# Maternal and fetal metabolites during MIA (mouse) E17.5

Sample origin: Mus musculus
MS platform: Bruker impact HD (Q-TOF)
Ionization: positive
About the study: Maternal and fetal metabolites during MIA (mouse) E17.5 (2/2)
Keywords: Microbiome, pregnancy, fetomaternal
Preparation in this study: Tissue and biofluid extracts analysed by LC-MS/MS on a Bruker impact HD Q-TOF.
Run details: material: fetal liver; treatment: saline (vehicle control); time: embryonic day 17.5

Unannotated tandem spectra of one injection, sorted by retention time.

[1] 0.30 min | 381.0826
      m/z intensity
-------------------
  381.082      1000
  379.121       102
  114.070        49
  137.049        28
  200.044        26
  162.082        25
  203.063        25
  249.157        24
  183.159        23
   76.020        22

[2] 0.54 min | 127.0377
      m/z intensity
-------------------
  127.038      1000
  115.028       269
   84.958       184
   99.043        94
  120.980        57

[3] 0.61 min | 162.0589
      m/z intensity
-------------------
  162.061      1000
  116.056       288
  145.034       241
  105.004        98
  126.027        85
   76.021        78
  110.976        78
  125.985        68
   87.990        64
  146.054        58

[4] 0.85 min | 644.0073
      m/z intensity
-------------------
  644.013      1000
  611.466       139
  491.417       135
  316.370       128
  474.408       124
  195.105       120
  385.254       120
  354.438        86
  167.087        79
  295.950        79

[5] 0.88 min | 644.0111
      m/z intensity
-------------------
  644.007      1000
  550.534       232
  411.954       188
   75.058       184
  641.047       159
  328.127       155
  479.505       145
  471.998       126
  535.428       126
  581.965       121

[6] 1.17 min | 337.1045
      m/z intensity
-------------------
  337.105      1000
  244.949       155
  246.930       105
  318.100       102
  106.047        94
  246.957        92
  280.126        87
  279.123        73
  310.142        73
  254.086        71

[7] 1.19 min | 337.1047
      m/z intensity
-------------------
  263.017      1000
  262.980       848
  244.022       788
  264.000       788
  114.136       667
  319.074       606
  335.189       606
  136.062       545
  151.006       545
  152.057       515

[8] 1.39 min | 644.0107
      m/z intensity
-------------------
  644.008      1000
  482.451       143
  530.916       139
  525.451       115
  153.057       111
  450.043       107
  525.096       107
  508.404        99
  594.793        91
  524.911        87

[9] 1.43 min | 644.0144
      m/z intensity
-------------------
  644.010      1000
  112.055       151
  536.730       125
  427.491       110
  601.027       106
  216.092        91
  308.053        91
  411.898        87
  563.951        80
  608.236        80

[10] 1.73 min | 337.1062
      m/z intensity
-------------------
  337.107      1000
  263.005       179
  136.062       145
  209.997       141
  220.986       141
  247.033       129
  273.969       125
  330.160       122
  280.003       118
  292.978       106

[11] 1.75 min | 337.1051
      m/z intensity
-------------------
  337.109      1000
  207.015       129
  261.073       129
  268.026       129
  272.978       129
  115.037       108
  245.233        96
  186.044        92
  279.022        80
  335.167        72

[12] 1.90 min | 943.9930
      m/z intensity
-------------------
  943.995      1000
  678.554       116
  695.916        96
  525.157        92
  772.308        88
  792.438        84
  655.860        80
  632.200        76
  799.857        76
  843.679        76
